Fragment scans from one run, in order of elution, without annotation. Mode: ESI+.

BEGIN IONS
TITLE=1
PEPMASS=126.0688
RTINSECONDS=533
85.074 13
116.975 12
117.961 14
118.969 12
124.094 32
126.068 100
END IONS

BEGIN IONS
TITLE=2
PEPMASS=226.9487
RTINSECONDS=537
90.975 100
98.861 8
114.956 7
119.977 8
128.963 10
132.002 7
146.072 6
158.962 29
161.951 6
161.971 7
163.958 8
171.092 6
184.988 10
225.140 9
END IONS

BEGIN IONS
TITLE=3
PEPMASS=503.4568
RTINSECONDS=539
140.071 11
162.965 8
165.049 11
168.040 10
184.893 20
221.163 9
252.885 15
304.951 10
320.834 8
351.853 11
378.938 10
409.267 8
501.345 26
503.456 100
END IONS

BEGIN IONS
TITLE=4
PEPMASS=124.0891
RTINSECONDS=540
83.059 2
115.967 1
124.087 100
END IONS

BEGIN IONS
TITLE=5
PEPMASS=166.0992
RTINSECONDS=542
83.059 3
84.059 3
85.040 4
104.985 3
107.045 3
115.962 3
124.087 65
125.071 3
125.087 3
149.068 4
166.098 100
END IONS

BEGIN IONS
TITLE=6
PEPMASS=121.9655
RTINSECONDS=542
83.057 18
93.077 31
107.050 22
110.013 34
121.965 100
END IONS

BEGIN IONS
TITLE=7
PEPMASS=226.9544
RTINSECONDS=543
81.072 8
90.955 5
90.977 100
91.974 7
116.974 6
117.979 7
129.969 5
132.055 6
158.053 6
158.932 10
158.966 32
163.965 14
184.985 4
189.104 9
END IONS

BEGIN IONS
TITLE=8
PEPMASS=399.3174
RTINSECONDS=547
82.947 43
135.120 37
162.907 41
162.999 41
175.018 44
184.890 100
208.918 39
233.084 59
282.820 46
283.004 39
284.817 52
302.824 46
352.794 67
397.284 46
END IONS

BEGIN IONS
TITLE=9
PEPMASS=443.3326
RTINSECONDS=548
80.948 7
106.951 8
107.964 9
147.061 8
158.103 7
185.890 6
204.986 6
287.093 7
295.160 6
300.315 8
343.813 7
395.988 8
399.232 8
443.335 100
END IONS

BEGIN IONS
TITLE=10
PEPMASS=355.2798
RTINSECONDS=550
82.946 7
90.977 16
118.973 8
139.080 8
162.995 5
181.087 8
184.884 6
216.917 8
226.948 14
260.857 8
310.882 5
314.980 9
353.271 22
355.281 100
END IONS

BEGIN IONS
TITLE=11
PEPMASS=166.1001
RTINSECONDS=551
107.062 3
120.052 3
123.091 4
124.087 75
125.065 3
125.085 17
139.071 3
148.083 7
166.100 100
END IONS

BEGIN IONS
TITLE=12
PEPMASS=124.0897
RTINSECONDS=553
83.041 1
83.066 1
84.057 1
107.062 2
108.060 1
124.087 100
END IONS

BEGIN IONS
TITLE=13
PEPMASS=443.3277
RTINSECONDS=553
107.967 22
125.032 7
165.088 7
177.085 6
204.987 7
216.926 18
219.930 9
231.066 6
276.014 6
303.134 7
374.202 6
417.998 12
441.331 12
443.334 100
END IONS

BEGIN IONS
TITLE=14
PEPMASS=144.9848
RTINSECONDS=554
103.050 2
104.042 2
117.981 3
121.967 100
122.959 3
123.963 2
131.962 11
144.983 33
END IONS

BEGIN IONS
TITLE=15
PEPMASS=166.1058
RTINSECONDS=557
107.059 4
121.088 5
124.087 100
125.082 4
127.100 3
148.062 4
148.086 4
149.092 4
151.012 3
END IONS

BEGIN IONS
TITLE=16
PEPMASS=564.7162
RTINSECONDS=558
90.978 23
158.965 77
169.035 13
184.892 13
190.898 11
226.951 100
281.300 12
282.275 35
299.307 12
309.321 25
310.318 25
352.799 15
561.351 17
564.716 55
END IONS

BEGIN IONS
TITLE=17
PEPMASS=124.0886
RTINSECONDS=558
83.062 1
84.056 1
95.061 1
111.968 1
116.969 1
124.087 100
END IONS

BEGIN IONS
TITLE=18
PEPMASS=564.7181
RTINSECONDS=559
90.978 35
158.965 24
226.954 62
281.298 15
282.281 53
309.330 13
310.317 26
326.886 18
327.336 14
352.802 13
561.318 13
562.323 20
562.540 13
564.717 100
END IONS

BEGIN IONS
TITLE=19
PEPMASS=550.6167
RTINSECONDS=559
99.081 17
158.968 17
172.031 15
175.129 24
207.025 16
216.922 34
296.334 29
298.348 100
299.351 32
313.083 16
505.042 15
517.054 15
524.244 16
547.372 21
END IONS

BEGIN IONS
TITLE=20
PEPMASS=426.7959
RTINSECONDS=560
90.976 100
107.968 9
123.040 18
157.103 8
226.953 10
252.883 9
253.103 9
260.094 15
319.308 9
335.951 12
336.335 14
408.382 16
425.023 10
425.204 20
END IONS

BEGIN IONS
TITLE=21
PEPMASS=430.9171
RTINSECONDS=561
90.977 31
123.082 8
150.094 9
158.961 29
168.039 8
182.898 15
186.152 10
205.068 10
226.952 100
322.897 10
348.995 12
428.285 9
428.311 13
429.327 21
END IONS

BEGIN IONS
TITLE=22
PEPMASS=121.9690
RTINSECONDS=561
94.063 7
96.076 6
107.064 11
114.977 6
121.966 100
END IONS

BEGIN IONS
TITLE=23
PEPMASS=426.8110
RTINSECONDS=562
80.955 9
90.977 100
105.929 9
162.908 9
190.905 39
208.902 9
208.919 9
226.948 13
258.884 13
258.957 10
331.240 13
376.928 9
408.377 12
425.215 19
END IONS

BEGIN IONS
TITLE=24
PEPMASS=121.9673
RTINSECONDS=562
82.066 9
105.064 6
121.966 100
END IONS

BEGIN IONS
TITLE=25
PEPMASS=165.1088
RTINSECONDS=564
83.061 7
107.061 6
107.083 8
124.066 8
124.088 100
125.085 31
148.086 13
149.065 9
165.111 46
END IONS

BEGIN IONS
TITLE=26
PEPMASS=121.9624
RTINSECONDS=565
121.076 14
121.944 20
121.966 100
122.052 9
122.074 30
122.097 45
END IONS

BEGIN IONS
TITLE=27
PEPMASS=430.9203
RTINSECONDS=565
90.976 35
91.981 7
158.966 18
170.033 9
187.051 8
226.953 100
296.137 7
303.993 7
362.929 7
363.109 7
365.126 8
428.310 28
429.282 18
429.341 16
END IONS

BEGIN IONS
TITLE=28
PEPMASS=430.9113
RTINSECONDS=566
90.976 21
151.119 10
158.965 66
165.099 12
190.028 9
203.101 8
226.951 100
227.089 8
296.866 7
301.939 10
362.937 8
389.155 8
428.302 23
429.287 32
END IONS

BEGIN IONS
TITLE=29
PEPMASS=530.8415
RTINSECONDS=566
87.972 5
90.976 8
158.967 12
185.067 5
191.896 6
226.953 100
235.164 5
291.124 5
294.957 6
359.157 5
362.924 6
362.992 5
365.225 5
416.000 7
END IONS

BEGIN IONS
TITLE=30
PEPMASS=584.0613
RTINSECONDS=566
80.949 34
226.952 19
263.958 18
282.276 13
297.084 16
309.008 14
344.770 14
359.184 12
403.935 13
468.882 12
581.296 14
582.276 12
582.372 72
584.059 100
END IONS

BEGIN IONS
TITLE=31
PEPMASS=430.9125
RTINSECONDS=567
90.976 34
158.964 16
184.892 12
215.976 9
224.099 9
226.885 11
226.953 100
232.095 11
256.065 8
302.972 9
344.798 9
428.306 11
429.284 30
429.319 24
END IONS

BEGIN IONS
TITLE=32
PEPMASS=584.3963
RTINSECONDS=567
135.003 13
216.171 17
247.881 12
263.119 11
296.295 13
324.874 11
333.166 11
402.260 14
448.821 18
517.035 14
564.574 11
582.369 76
582.870 38
584.397 100
END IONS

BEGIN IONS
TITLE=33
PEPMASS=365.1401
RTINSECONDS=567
90.977 24
147.085 9
147.106 6
148.988 8
158.966 24
172.983 7
181.074 6
226.910 8
226.952 31
252.883 10
297.164 6
347.293 9
363.257 10
365.135 100
END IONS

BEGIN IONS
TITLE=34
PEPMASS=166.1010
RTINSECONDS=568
83.061 3
102.953 2
120.084 2
124.087 71
125.044 2
125.071 14
126.105 2
147.091 2
148.083 2
166.098 100
END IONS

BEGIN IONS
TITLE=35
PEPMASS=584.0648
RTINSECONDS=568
80.952 14
116.079 9
123.049 12
132.986 16
217.955 9
252.876 10
277.188 9
284.014 9
415.131 9
416.775 9
522.942 11
571.062 9
582.369 58
584.061 100
END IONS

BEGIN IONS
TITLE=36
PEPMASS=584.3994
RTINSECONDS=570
80.946 22
157.126 12
169.035 9
190.905 11
206.131 10
226.962 11
295.144 12
494.891 15
581.287 12
581.623 10
582.343 22
582.387 38
582.869 17
584.397 100
END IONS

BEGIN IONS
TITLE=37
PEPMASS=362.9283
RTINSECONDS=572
80.948 9
90.961 11
90.976 43
104.012 8
108.987 8
158.962 50
165.092 10
175.961 11
226.904 9
226.952 100
253.879 8
335.189 9
361.142 15
361.247 8
END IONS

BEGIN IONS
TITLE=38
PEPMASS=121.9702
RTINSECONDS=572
83.062 100
END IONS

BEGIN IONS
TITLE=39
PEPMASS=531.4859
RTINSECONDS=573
90.975 13
145.100 4
158.967 25
185.082 4
226.951 100
237.111 4
326.885 7
331.955 3
362.940 4
415.162 5
472.129 4
487.315 4
529.401 6
531.488 88
END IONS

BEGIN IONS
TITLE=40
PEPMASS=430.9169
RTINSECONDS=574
90.978 42
126.024 9
133.087 10
158.965 30
160.969 7
226.953 100
258.018 10
269.093 7
428.296 8
428.965 11
429.174 12
429.238 9
429.281 22
429.323 10
END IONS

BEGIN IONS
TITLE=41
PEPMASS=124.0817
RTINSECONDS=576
83.059 100
107.062 76
END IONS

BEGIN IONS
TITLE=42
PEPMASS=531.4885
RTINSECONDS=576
90.977 7
158.965 7
195.972 2
197.011 1
226.954 28
227.961 2
292.885 2
294.904 1
296.982 2
321.872 2
362.925 3
363.055 1
420.791 1
531.487 100
END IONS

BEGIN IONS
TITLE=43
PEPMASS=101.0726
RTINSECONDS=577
83.084 3
101.071 100
END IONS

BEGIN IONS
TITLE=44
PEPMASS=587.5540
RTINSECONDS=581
80.948 8
90.978 7
158.961 6
159.038 6
165.158 7
204.921 8
216.924 7
235.971 5
317.089 5
352.724 6
584.385 6
585.406 6
585.484 6
587.548 100
END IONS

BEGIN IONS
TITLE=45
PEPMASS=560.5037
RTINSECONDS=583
90.976 72
120.990 43
146.915 38
158.964 71
217.082 23
226.949 100
227.956 31
295.906 26
299.305 25
310.309 50
324.928 25
429.883 29
515.308 28
529.919 29
END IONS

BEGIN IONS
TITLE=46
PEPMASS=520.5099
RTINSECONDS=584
90.976 55
158.965 26
159.969 26
191.014 29
216.924 100
218.928 65
226.954 85
252.269 40
264.271 98
265.263 44
415.236 30
431.262 42
517.277 31
520.516 63
END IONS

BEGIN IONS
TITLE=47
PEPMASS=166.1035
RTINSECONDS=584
81.041 3
83.061 3
124.087 100
125.085 9
148.087 12
149.089 9
151.009 3
166.100 97
END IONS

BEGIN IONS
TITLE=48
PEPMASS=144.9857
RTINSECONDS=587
85.039 2
103.959 2
104.046 3
116.973 1
121.905 2
121.966 100
122.968 4
123.964 4
131.962 11
144.982 31
END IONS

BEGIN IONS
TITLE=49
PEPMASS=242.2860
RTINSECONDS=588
85.101 7
107.971 19
143.971 6
175.998 5
183.208 9
195.957 6
200.121 6
201.149 5
242.290 100
END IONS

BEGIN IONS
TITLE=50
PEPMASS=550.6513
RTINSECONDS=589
80.947 25
90.975 18
107.966 23
135.004 12
158.960 23
216.923 42
218.916 11
226.952 22
264.268 16
298.347 100
299.347 18
381.004 11
418.997 12
482.998 11
END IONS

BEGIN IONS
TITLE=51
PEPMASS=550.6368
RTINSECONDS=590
104.008 1
163.009 2
180.093 1
226.954 1
236.927 1
296.334 2
298.348 9
298.768 1
299.357 1
313.173 1
381.158 1
479.253 1
548.534 2
550.629 100
END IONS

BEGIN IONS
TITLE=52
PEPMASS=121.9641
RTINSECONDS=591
106.066 7
107.067 4
121.966 100
END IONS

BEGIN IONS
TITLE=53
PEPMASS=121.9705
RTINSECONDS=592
121.936 8
121.966 100
122.072 11
122.097 26
END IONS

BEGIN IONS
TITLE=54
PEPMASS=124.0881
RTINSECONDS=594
83.060 1
124.088 100
END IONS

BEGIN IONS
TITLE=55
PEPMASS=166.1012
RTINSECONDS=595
84.072 4
120.083 4
123.092 3
124.087 88
124.937 4
125.074 8
125.090 16
131.958 3
137.075 4
166.098 100
END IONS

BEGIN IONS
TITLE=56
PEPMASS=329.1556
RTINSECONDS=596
90.977 100
92.982 9
158.969 32
190.905 16
191.897 6
195.001 7
195.974 7
201.102 6
207.124 26
213.009 7
230.895 7
240.263 7
286.950 7
329.159 33
END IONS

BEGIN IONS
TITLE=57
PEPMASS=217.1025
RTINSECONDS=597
80.948 63
82.946 19
83.056 7
87.977 9
90.976 42
135.091 7
137.096 10
148.016 10
148.985 8
150.934 8
159.097 7
200.069 7
215.126 8
217.105 100
END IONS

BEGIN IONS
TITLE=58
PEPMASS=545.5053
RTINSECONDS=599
172.978 13
226.953 26
234.025 20
235.967 13
285.073 14
298.350 15
301.217 21
317.882 21
323.156 21
331.900 16
431.858 29
506.980 13
543.042 14
545.497 100
END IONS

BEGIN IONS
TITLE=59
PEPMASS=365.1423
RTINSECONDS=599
81.068 7
90.976 59
113.059 8
146.972 8
158.882 12
158.965 63
162.997 8
226.953 100
228.954 9
277.144 11
297.070 10
322.971 10
362.971 9
365.138 86
END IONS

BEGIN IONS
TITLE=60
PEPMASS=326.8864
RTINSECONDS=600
87.976 11
90.977 100
105.008 7
158.965 45
181.087 4
191.023 8
191.905 8
191.996 5
197.074 5
257.006 6
280.029 5
281.902 5
304.195 5
325.168 6
END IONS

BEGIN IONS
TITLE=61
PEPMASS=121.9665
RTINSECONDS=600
81.042 6
121.967 100
END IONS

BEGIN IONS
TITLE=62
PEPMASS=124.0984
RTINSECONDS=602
83.059 100
90.036 85
96.071 73
121.897 85
121.970 80
END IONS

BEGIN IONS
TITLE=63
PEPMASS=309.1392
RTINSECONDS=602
90.977 100
107.967 100
121.102 52
172.978 41
173.041 41
174.026 37
175.035 44
221.960 39
222.059 37
223.093 41
241.046 67
241.296 54
243.941 37
263.984 54
END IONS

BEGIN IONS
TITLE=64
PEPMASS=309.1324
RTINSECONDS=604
80.949 8
152.967 6
154.984 7
172.960 7
185.038 6
195.979 7
222.981 7
236.136 7
239.978 9
242.110 8
263.958 7
292.124 7
307.187 7
309.130 100
END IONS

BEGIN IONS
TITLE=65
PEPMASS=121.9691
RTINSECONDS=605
108.948 6
121.968 100
END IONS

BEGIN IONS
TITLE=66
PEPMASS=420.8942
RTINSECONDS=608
80.947 19
90.976 25
158.966 12
182.896 10
216.887 10
216.922 100
217.103 9
218.917 23
226.951 45
271.110 8
288.145 9
352.800 12
419.253 9
419.318 9
END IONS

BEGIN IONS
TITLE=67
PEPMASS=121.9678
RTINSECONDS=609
82.067 6
98.951 5
121.967 100
END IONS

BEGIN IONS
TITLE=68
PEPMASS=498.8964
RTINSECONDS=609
90.977 55
117.090 8
146.917 8
158.965 66
159.968 10
184.891 7
226.952 100
294.942 21
296.996 14
362.930 19
429.076 7
430.983 8
496.328 10
497.168 8
END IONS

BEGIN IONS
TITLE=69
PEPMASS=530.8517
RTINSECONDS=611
90.978 36
127.114 7
158.966 53
192.925 6
226.952 100
227.956 9
254.066 9
255.995 8
270.981 6
283.260 6
359.057 6
362.934 14
418.968 8
436.937 10
END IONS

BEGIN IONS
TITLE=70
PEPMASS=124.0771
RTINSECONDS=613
83.061 100
END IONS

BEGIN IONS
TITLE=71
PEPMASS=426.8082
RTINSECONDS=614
90.976 57
158.964 31
164.930 13
185.141 16
190.906 26
226.951 100
258.885 19
261.001 12
294.934 13
362.238 13
414.833 40
424.988 17
425.214 21
425.294 22
END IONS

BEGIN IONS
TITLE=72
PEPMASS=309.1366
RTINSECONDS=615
87.982 29
90.971 29
125.100 23
131.056 30
140.896 23
160.818 50
190.981 26
193.991 23
195.948 31
207.105 26
240.980 36
241.047 37
307.118 28
307.156 100
END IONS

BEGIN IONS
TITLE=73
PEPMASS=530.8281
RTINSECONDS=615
90.975 19
101.095 5
158.964 37
226.873 6
226.951 100
228.967 6
230.967 6
231.061 4
324.989 4
399.926 5
436.942 8
447.033 5
465.042 5
465.237 5
END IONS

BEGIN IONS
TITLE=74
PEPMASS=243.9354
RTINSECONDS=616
86.108 9
92.941 4
107.963 6
135.990 8
142.078 5
158.966 5
161.966 6
174.984 6
175.048 11
184.972 10
235.897 5
242.236 5
242.283 100
END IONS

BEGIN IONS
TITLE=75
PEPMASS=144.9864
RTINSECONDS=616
121.966 100
122.973 1
123.966 6
131.961 12
END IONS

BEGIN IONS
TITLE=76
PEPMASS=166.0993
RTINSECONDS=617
75.006 5
80.947 5
81.041 4
83.062 3
85.043 4
120.082 5
124.088 67
125.063 5
125.085 8
126.074 3
148.086 8
166.098 100
END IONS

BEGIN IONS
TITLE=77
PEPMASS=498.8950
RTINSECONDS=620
90.976 20
135.116 5
158.964 19
226.954 100
255.003 5
258.084 5
294.937 8
307.153 6
430.885 5
430.917 8
457.281 10
495.576 5
496.328 9
497.201 5
END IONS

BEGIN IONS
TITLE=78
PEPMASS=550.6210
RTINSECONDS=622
90.976 1
138.031 1
170.946 1
211.010 1
216.935 1
233.021 2
265.131 1
298.346 11
299.357 2
311.159 1
331.958 1
338.119 1
438.943 1
550.629 100
END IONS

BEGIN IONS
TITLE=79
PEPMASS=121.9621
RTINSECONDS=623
81.058 75
83.060 75
94.068 68
101.913 100
END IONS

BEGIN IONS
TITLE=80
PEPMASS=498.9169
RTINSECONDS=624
90.977 30
129.976 4
158.964 12
226.906 4
226.952 100
227.957 4
295.867 4
296.076 5
310.918 4
429.183 4
450.980 4
457.275 4
496.295 4
497.106 4
END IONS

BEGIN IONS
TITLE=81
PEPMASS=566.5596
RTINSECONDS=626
90.978 15
158.967 48
226.953 100
264.267 45
282.272 13
294.942 19
311.314 14
312.322 17
362.926 32
430.913 40
548.543 27
549.542 15
563.374 18
564.629 12
END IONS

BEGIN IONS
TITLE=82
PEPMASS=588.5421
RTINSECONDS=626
80.951 7
158.965 19
218.923 12
252.879 7
263.959 8
286.961 10
318.995 12
444.919 8
487.139 10
494.906 8
518.970 13
565.722 8
586.438 9
588.548 100
END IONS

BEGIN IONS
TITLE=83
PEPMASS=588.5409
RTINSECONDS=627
90.977 10
161.970 7
163.987 8
195.102 8
226.949 14
252.968 9
328.239 9
368.949 10
494.020 8
494.896 8
520.539 9
579.968 11
585.884 8
588.541 100
END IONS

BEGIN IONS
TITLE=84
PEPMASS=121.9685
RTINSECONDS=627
103.957 6
121.966 100
END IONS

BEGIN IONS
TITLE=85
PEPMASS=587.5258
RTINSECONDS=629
90.976 100
139.044 25
170.041 26
195.979 29
216.925 65
226.950 38
235.965 26
283.296 37
315.959 26
378.966 26
392.868 27
451.003 34
496.844 28
585.528 34
END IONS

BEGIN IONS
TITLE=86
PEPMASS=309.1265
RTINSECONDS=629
87.974 76
132.005 52
156.996 88
158.961 66
169.048 60
170.034 50
171.003 46
172.065 42
172.987 56
223.045 38
251.119 100
265.274 40
268.158 44
307.183 92
END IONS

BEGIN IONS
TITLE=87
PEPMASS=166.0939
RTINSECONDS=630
83.060 6
124.086 100
125.070 14
125.088 15
148.090 17
149.084 9
END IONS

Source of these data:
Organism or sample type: Homo sapiens
Acquired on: impact
Study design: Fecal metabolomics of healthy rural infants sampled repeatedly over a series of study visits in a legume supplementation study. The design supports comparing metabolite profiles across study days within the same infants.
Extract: ethanol-water (9:1)
Method: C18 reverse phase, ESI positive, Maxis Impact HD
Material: feces
Clinical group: healthy
Time: day 0
Data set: Malawi Legume Study
